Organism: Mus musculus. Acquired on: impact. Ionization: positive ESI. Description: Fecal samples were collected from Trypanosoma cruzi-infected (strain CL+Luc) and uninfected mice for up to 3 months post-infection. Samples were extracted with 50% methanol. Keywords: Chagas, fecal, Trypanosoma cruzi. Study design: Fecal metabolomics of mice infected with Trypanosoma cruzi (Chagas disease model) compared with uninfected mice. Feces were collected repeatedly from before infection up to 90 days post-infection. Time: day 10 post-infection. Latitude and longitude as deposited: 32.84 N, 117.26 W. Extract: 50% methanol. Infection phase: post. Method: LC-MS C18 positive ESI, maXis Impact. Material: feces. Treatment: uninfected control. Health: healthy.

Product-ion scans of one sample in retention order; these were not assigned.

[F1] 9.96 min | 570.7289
570.721,100
447.294,2
389.257,2
505.336,1
117.097,1
233.178,1
563.383,1
108.096,1
312.334,1
313.206,1
311.318,1
87.051,1

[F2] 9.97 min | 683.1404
117.095,100
679.696,88
679.449,83
175.136,78
680.455,55
133.090,52
157.127,47
447.297,42
679.947,42
99.085,42
115.079,41
621.419,41
389.251,40
108.090,36

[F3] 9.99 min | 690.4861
117.096,100
687.785,88
634.093,84
688.119,80
687.453,74
175.136,70
634.428,66
447.298,65
389.253,59
396.244,59
688.457,57
133.091,56
483.308,52
454.284,50

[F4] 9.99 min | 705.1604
683.126,100
682.796,84
447.285,68
702.128,60
505.326,59
683.459,55
389.248,51
117.095,49
175.136,49
563.374,49
476.296,47
621.413,42
133.090,37
418.257,37

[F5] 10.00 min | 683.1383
117.095,100
175.138,90
679.454,88
389.252,86
87.050,78
563.380,67
108.090,60
447.293,60
99.084,57
133.090,55
233.179,55
505.338,51
157.126,50
115.080,46

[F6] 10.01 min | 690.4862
117.095,100
447.293,83
687.454,69
454.288,68
512.328,65
668.452,62
175.137,59
389.253,57
396.243,55
668.116,54
425.266,53
505.336,52
679.459,50
541.349,50

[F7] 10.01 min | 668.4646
117.096,100
175.137,96
157.125,75
99.085,55
447.296,53
665.443,51
87.049,49
115.079,47
419.263,47
233.178,47
389.254,45
108.091,44
133.090,38
666.212,38

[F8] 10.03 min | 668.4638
117.095,100
447.295,70
108.091,66
87.050,60
157.125,58
389.253,57
175.136,53
435.258,50
505.336,47
563.380,45
665.437,44
493.302,43
449.274,41
233.180,41

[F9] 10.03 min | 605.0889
175.137,100
505.335,83
117.094,82
563.378,74
447.294,69
87.049,68
389.253,61
603.424,57
115.080,55
108.090,54
549.357,53
331.209,53
157.122,50
166.132,50

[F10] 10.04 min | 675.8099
674.206,100
673.957,79
389.254,41
117.095,38
673.454,37
447.296,33
133.090,26
490.316,26
175.136,26
673.708,25
461.293,25
432.273,25
403.249,25
505.338,24

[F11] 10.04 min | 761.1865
761.176,100
496.332,4
467.310,3
409.271,3
438.290,3
467.812,3
117.095,2
496.833,2
380.245,2
505.332,2
175.136,2
389.252,2
525.351,2
409.771,2

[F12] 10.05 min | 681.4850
678.118,100
678.452,94
677.782,65
678.788,39
679.453,34
447.295,24
117.095,19
389.254,19
621.422,15
679.122,14
679.191,14
175.137,14
505.341,13
563.376,12

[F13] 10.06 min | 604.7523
117.094,100
447.292,99
505.336,92
389.254,87
108.091,79
563.380,73
431.279,68
313.198,61
448.300,61
491.314,56
175.136,52

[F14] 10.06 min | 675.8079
674.206,100
673.954,82
447.296,48
117.095,44
389.253,39
461.294,33
409.270,31
490.317,31
432.272,30
673.446,28
403.253,27
175.135,26
519.334,26
653.443,26

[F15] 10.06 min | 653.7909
117.096,100
175.136,97
447.293,68
652.195,65
108.089,62
157.126,56
651.939,55
115.080,50
99.085,50
563.381,48
505.336,45
233.179,43
389.253,38
87.049,37

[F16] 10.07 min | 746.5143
117.094,100
743.497,89
115.080,66
157.126,63
744.005,62
175.136,54
743.752,50
99.086,47
692.457,45
731.484,45
505.330,44
563.374,44
233.178,44
166.131,43

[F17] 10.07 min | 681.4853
678.117,100
677.783,78
678.451,74
678.788,36
679.451,21
117.096,12
389.253,11
679.121,11
677.450,10
563.381,10
447.292,10
505.338,9
467.304,7
548.359,7

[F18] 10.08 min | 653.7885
117.095,100
175.136,73
652.193,71
447.295,60
389.252,57
505.333,55
621.419,50
108.090,50
87.049,43
115.080,40
651.938,37
233.177,37
99.085,35
157.126,34

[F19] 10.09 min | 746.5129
117.096,100
743.751,90
175.138,81
743.499,71
87.049,70
157.125,66
99.084,50
115.080,49
731.825,48
447.291,47
743.997,46
731.490,45
743.252,42
389.250,42

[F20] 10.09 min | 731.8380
117.096,100
133.091,69
677.449,60
157.125,58
683.131,54
677.781,50
682.789,44
446.283,41
233.177,40
424.278,39
475.309,38
678.119,37
728.508,37
175.137,36

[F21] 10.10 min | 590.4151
587.550,100
117.094,76
505.339,71
389.253,59
447.295,58
588.552,45
563.376,45
157.127,36
371.240,33
175.138,33
313.199,32
115.080,30
487.322,28
233.179,28

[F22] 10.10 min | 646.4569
117.095,100
447.295,88
389.253,70
446.287,67
380.250,62
417.267,61
405.248,59
388.247,58
644.097,53
505.335,51
409.269,51
643.758,45
463.288,45
467.309,44

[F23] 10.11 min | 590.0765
590.068,100
587.550,2
447.295,2
505.334,2
389.251,2
588.554,1
117.095,1
563.378,1
175.138,1
313.199,1
587.395,1
108.090,1
186.127,1
588.401,1

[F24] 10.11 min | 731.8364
731.827,100
117.095,1
157.126,1
175.136,1
133.091,1
87.049,1
677.787,1
177.117,1
447.288,1
717.153,1
99.084,1
389.247,1
491.321,1
678.116,1

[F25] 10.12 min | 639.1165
117.095,100
389.252,58
635.672,58
108.091,55
447.297,54
637.189,53
505.338,51
175.136,51
621.424,42
636.939,41
563.377,40
99.084,39
87.048,38
157.126,35

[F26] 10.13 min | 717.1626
117.095,100
175.137,74
668.450,65
637.418,61
715.465,61
419.262,60
99.085,59
108.091,55
662.775,55
714.482,53
157.126,52
668.121,50
87.048,49
713.485,48

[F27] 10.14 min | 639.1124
117.095,100
175.137,100
447.296,95
108.091,82
505.334,71
637.432,70
389.254,69
563.377,64
637.187,63
157.126,62
371.244,58
635.669,57
621.418,54
99.084,51

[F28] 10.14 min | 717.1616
717.151,100
117.096,2
157.126,1
115.079,1
233.177,1
175.137,1
663.111,1
505.332,1
389.254,1
709.469,1
715.472,1
87.049,1
714.480,1
454.284,1

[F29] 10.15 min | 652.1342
648.769,100
447.293,99
649.104,94
505.334,74
117.095,59
649.436,56
389.254,48
563.381,48
621.421,44
446.289,40
157.126,38
175.136,33
409.271,28
463.289,28

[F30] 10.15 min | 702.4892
117.096,100
699.476,93
175.136,86
699.975,57
133.089,55
698.992,54
233.179,52
700.961,46
700.217,45
157.125,44
699.719,43
651.430,43
115.079,43
377.215,42

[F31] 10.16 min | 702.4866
699.472,100
117.094,86
699.975,86
87.049,72
699.718,71
99.084,62
115.079,61
417.268,61
175.136,58
157.126,54
653.435,52
505.338,52
447.290,49
233.178,48

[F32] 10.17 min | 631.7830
453.295,100
389.251,92
424.276,85
117.095,85
447.293,85
395.252,82
409.268,75
419.266,71
482.317,67
477.302,66
175.136,66
380.251,63
438.290,60
505.336,48

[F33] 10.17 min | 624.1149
622.029,100
447.292,13
117.095,11
87.050,11
157.126,11
389.253,10
108.091,10
540.008,9
175.137,9
621.417,8
505.336,7
233.179,6
115.078,6
137.112,6

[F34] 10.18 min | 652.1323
648.768,100
649.100,77
649.430,48
649.674,27
648.430,26
447.295,24
389.251,24
649.929,20
117.094,19
621.414,15
505.336,14
175.137,14
563.377,14
115.079,13

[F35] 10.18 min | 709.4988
653.438,100
653.776,99
117.095,66
654.110,63
175.136,62
707.131,48
687.797,48
389.251,47
707.466,43
687.470,38
115.079,38
447.295,37
396.243,36
425.263,36

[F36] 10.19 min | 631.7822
447.293,100
389.252,96
395.251,94
424.274,86
453.298,82
409.269,80
419.262,76
380.248,74
117.095,73
505.334,70
482.314,67
175.137,65
438.292,57
361.221,52

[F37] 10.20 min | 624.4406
622.028,100
117.095,18
108.090,16
389.254,14
175.137,14
447.295,13
621.418,12
505.333,12
87.048,11
540.005,10
563.378,9
137.111,7
157.126,7
622.414,6

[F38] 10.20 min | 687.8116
684.965,100
175.137,83
685.466,78
685.214,77
117.095,68
684.715,54
685.714,44
668.444,42
87.048,42
108.090,42
233.179,41
447.291,40
505.335,39
419.264,36

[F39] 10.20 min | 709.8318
687.798,100
687.465,92
117.095,68
653.440,62
653.777,59
447.296,57
389.253,54
512.326,54
425.263,50
688.136,50
707.463,49
541.349,49
707.807,48
454.286,46

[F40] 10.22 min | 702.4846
702.475,100
699.975,1
699.722,1
447.294,1
117.095,1
389.252,1
505.335,1
699.472,1
621.420,1
563.376,1
157.128,1
700.228,1
99.085,1
490.314,1

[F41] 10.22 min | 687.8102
685.218,100
684.963,97
175.137,83
685.462,81
117.095,70
684.716,64
685.712,60
505.334,59
389.252,56
157.127,49
679.462,48
449.276,43
233.179,42
685.965,42

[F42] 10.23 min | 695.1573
638.767,100
432.272,100
639.100,95
693.455,82
389.255,76
117.095,75
447.295,75
490.314,71
461.293,71
438.291,68
403.252,68
519.334,68
505.337,64
692.461,61

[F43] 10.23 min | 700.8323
697.466,100
697.801,75
697.131,66
698.138,31
698.477,17
447.293,16
505.337,13
117.095,12
175.137,11
389.252,11
157.126,10
563.380,9
432.272,9
490.319,9

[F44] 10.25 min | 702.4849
699.721,100
699.975,93
699.471,85
447.293,85
117.095,80
505.337,68
563.377,64
679.461,63
621.421,55
687.463,55
389.252,55
175.137,44
461.291,44
700.227,43

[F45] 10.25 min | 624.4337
624.425,100
622.030,7
621.419,1
505.337,1
447.291,1
117.094,1
433.282,1
389.253,1
540.006,1
563.379,1
622.423,1
175.135,1

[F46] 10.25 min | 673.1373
671.441,100
117.095,38
447.296,26
175.136,25
157.126,25
505.334,23
108.091,21
233.179,20
563.378,18
115.080,18
391.235,18
449.279,18
99.083,15
651.434,15

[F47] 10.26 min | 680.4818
117.095,100
439.280,85
410.259,73
389.252,73
447.292,66
505.336,65
380.248,65
468.302,61
409.269,61
175.136,54
157.126,48
381.240,47
678.447,45
624.087,45

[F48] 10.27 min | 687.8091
117.095,100
447.293,94
389.252,87
685.215,78
505.332,73
439.279,72
679.460,70
621.416,64
497.325,64
409.268,62
175.136,59
684.965,57
438.283,56
381.240,54

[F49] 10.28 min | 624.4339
622.029,100
447.295,19
621.417,19
505.334,13
389.250,12
433.278,12
563.376,12
540.011,10
489.324,9
607.406,9
460.305,9
622.417,9
431.286,8

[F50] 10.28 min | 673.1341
671.438,100
117.095,92
447.293,76
505.335,64
175.136,61
563.380,59
157.126,58
389.253,57
115.080,49
108.090,40
621.420,40
438.290,39
417.266,38
409.269,36

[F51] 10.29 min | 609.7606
447.295,100
563.375,79
117.095,78
389.252,69
175.137,49
505.335,48
409.271,42
108.090,40
157.126,34
467.305,27
157.107,26
313.197,26
438.289,26
380.247,26

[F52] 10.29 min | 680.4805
447.293,100
389.252,95
497.323,89
410.258,85
468.301,85
117.095,78
439.279,78
505.336,72
409.267,66
467.310,62
658.449,60
677.446,58
380.248,56
526.343,54

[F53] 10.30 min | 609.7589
447.294,100
389.252,77
563.379,73
505.334,73
117.096,42
380.250,39
409.270,36
467.313,36
175.138,35
371.241,33
313.204,32
99.086,31
438.288,31

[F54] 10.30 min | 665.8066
663.446,100
663.199,95
662.951,69
446.285,45
117.096,43
475.309,43
438.291,40
663.703,40
389.251,38
447.294,35
504.329,33
417.266,32
505.335,32
175.136,32

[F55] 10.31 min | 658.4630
117.095,100
447.293,85
175.137,80
157.126,73
505.336,69
108.090,60
233.178,59
389.255,56
563.381,49
656.676,46
405.252,45
656.430,45
99.085,43
593.386,42

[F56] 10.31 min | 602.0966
409.269,100
447.295,94
438.291,93
389.254,87
380.247,84
467.313,79
117.094,67
438.791,54
175.136,53
505.337,51
496.332,51
351.226,45
409.772,43
313.201,41

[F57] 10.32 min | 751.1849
175.137,100
117.096,87
563.367,68
749.532,67
505.324,59
621.413,59
736.508,59
672.786,58
115.081,57
467.308,57
736.828,54
99.086,54
468.297,52
133.090,51

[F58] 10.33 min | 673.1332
673.125,100
447.296,1
505.337,1
563.378,1
621.419,1
389.254,1
117.096,1
446.290,1
504.333,1
475.309,1
671.450,1
438.290,1
463.291,1
99.085,1

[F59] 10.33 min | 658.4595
117.096,100
447.296,92
389.252,88
505.336,74
175.136,71
563.380,67
621.422,51
438.290,47
108.092,46
482.320,45
186.128,44
361.222,44
233.179,41
115.081,40

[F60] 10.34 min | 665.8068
663.450,100
663.199,87
662.952,74
447.297,56
438.293,53
446.290,52
389.254,50
417.267,45
380.249,44
663.702,42
475.307,41
117.095,39
388.247,39
505.336,39

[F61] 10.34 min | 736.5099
175.138,100
117.096,86
732.742,81
417.268,58
505.334,56
157.128,52
563.376,52
687.463,51
732.995,50
133.091,47
115.080,47
99.085,46
453.297,45
526.337,43

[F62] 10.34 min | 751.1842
751.174,100
117.095,1
505.327,1
736.495,1
736.164,1
447.286,1
157.127,1
175.137,1
672.793,1
679.469,1
389.252,1
737.504,1
476.297,1
563.374,1

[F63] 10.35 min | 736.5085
736.499,100
117.096,1
447.292,1
157.126,1
505.340,1
175.138,1
87.048,1
679.460,1
733.501,1
709.467,1
732.747,1
133.091,1
621.420,1
732.989,1

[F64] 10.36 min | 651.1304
649.427,100
424.276,62
447.297,59
482.318,54
395.254,53
117.095,53
380.247,52
453.300,50
419.265,43
438.291,42
453.798,40
389.254,39
175.137,34
482.818,32

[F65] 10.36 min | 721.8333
721.823,100
719.475,2
719.220,1
718.973,1
117.095,1
175.137,1
419.265,1
447.293,1
672.788,1
446.282,1
388.247,1
673.133,1
115.080,1
482.314,1

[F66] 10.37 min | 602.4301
447.293,100
389.254,91
438.293,89
409.271,81
380.249,73
117.095,68
467.314,64
505.336,51
351.229,47
496.335,46
175.137,45
438.791,44
313.201,41
371.247,38

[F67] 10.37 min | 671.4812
668.114,100
668.451,78
667.782,55
668.784,33
389.252,20
563.373,19
621.422,17
446.293,17
447.294,16
669.119,16
505.338,15
175.137,13
475.309,12
117.095,11

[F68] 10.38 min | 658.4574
658.448,100
447.294,1
117.095,1
621.416,1
453.293,1
505.336,1
563.376,1
395.254,1
424.275,1
651.429,1
389.251,1
482.315,1
175.136,1

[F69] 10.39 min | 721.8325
721.822,100
117.095,1
447.292,1
505.331,1
157.126,1
719.483,1
175.136,1
417.265,1
563.375,1
490.312,1
438.285,1
133.090,1
549.363,1
453.299,1

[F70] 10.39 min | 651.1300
649.428,100
424.273,71
453.296,70
447.295,68
482.320,65
395.255,58
117.095,57
453.796,47
389.255,46
438.291,46
366.232,44
419.265,44
409.268,43
505.337,43

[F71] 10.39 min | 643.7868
641.185,100
117.096,93
175.136,77
641.435,76
640.933,75
447.294,63
108.090,56
389.254,50
505.336,48
641.931,42
87.049,41
641.687,41
621.421,38
563.376,36

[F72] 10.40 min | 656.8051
447.294,100
389.252,93
653.437,86
117.095,85
563.381,81
621.422,68
505.331,63
453.297,61
424.273,56
395.254,53
653.773,50
380.251,49
651.433,49
654.115,47

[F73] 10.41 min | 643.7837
641.185,100
640.936,95
641.433,83
389.253,66
563.379,60
117.096,59
447.294,52
175.136,46
621.414,45
641.690,45
460.307,38
157.124,35
641.938,34
491.322,34

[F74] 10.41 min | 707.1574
117.095,100
175.136,82
447.292,73
705.488,64
157.126,62
505.335,62
389.253,60
704.456,56
424.274,51
621.418,50
658.112,47
361.221,47
87.049,46
391.235,44

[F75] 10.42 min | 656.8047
653.435,100
653.776,73
389.251,70
117.094,59
621.421,57
424.276,54
505.329,51
419.261,51
563.382,51
447.290,51
651.427,48
653.684,47
438.286,40
482.316,39

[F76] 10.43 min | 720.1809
716.812,100
716.476,85
717.146,61
717.480,39
717.818,16
117.095,16
389.251,12
461.292,11
621.418,10
447.294,10
432.273,10
409.268,10
505.337,10
563.375,9

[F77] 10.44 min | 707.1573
117.095,100
175.137,76
447.293,73
679.459,69
563.374,64
409.268,64
505.335,60
402.261,53
389.253,52
621.422,50
497.320,49
99.085,48
87.050,47
584.383,44

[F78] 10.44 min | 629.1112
627.412,100
108.090,46
621.418,45
505.336,40
175.135,39
117.095,37
447.297,33
157.126,32
563.373,30
87.049,27
389.253,26
467.314,24
115.080,21
166.132,19

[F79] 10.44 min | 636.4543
460.303,100
431.282,88
409.269,76
402.261,75
447.295,73
389.254,66
433.279,61
489.324,58
438.290,54
431.783,51
117.094,49
518.344,48
563.376,48
496.331,47

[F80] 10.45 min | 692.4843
688.965,100
117.095,60
689.214,59
447.295,51
689.468,50
157.125,41
380.251,36
688.721,35
672.796,32
673.125,30
675.448,29
433.285,29
621.408,29
675.199,29

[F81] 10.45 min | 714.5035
692.467,100
692.133,90
692.806,82
658.112,77
461.294,74
658.448,71
432.272,63
710.979,61
117.094,61
519.331,52
409.267,50
447.290,49
711.473,48
403.250,48

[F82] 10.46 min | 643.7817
643.773,100
641.185,2
641.435,1
641.928,1
640.935,1
642.174,1
641.689,1
505.337,1
389.253,1
460.307,1
447.298,1
489.321,1
431.283,1
563.377,1

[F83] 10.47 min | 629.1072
627.413,100
447.295,97
117.095,75
563.378,73
621.420,69
389.254,65
505.337,63
175.137,57
467.311,53
409.273,53
157.126,44
108.090,43
438.288,39
380.250,32

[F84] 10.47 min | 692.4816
692.472,100
688.967,2
447.295,1
117.095,1
689.467,1
389.257,1
505.338,1
689.215,1
621.423,1
175.138,1
99.085,1
108.090,1
679.461,1
157.126,1

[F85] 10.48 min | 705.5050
702.137,100
702.473,89
701.802,62
702.808,35
117.095,23
497.324,20
505.337,19
679.462,19
447.294,18
175.135,16
389.256,16
468.300,15
621.419,15
563.375,14

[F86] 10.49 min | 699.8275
643.439,100
643.773,74
438.292,65
677.457,64
468.302,63
410.262,61
467.307,60
677.796,59
697.458,57
439.283,56
447.291,55
497.322,54
117.096,52
409.269,52

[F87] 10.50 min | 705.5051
702.138,100
702.471,97
701.801,71
702.807,37
679.457,23
468.303,22
409.269,20
563.375,20
505.332,19
526.344,17
447.295,17
621.417,17
703.138,16
497.322,16

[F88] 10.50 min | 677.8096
675.197,100
675.444,91
674.943,71
675.693,51
117.095,25
175.137,24
447.294,22
675.949,20
389.256,18
621.418,18
157.126,14
467.309,14
676.192,14
505.342,14

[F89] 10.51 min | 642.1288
447.296,100
505.331,83
621.417,81
389.254,78
117.095,68
460.303,67
402.260,61
639.101,57
491.323,53
638.763,52
433.281,47
638.931,46
563.370,46
639.431,46

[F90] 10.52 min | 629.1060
447.291,100
389.252,84
505.334,82
563.377,79
621.417,78
409.270,74
438.290,60
467.311,54
117.094,54
175.137,53
496.332,48
438.794,42
313.201,42
186.128,38

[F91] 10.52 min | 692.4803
688.965,100
447.291,98
505.336,82
117.094,79
689.217,77
475.309,75
446.285,75
504.327,73
175.138,68
389.251,64
563.375,64
679.462,60
388.245,56
621.419,53
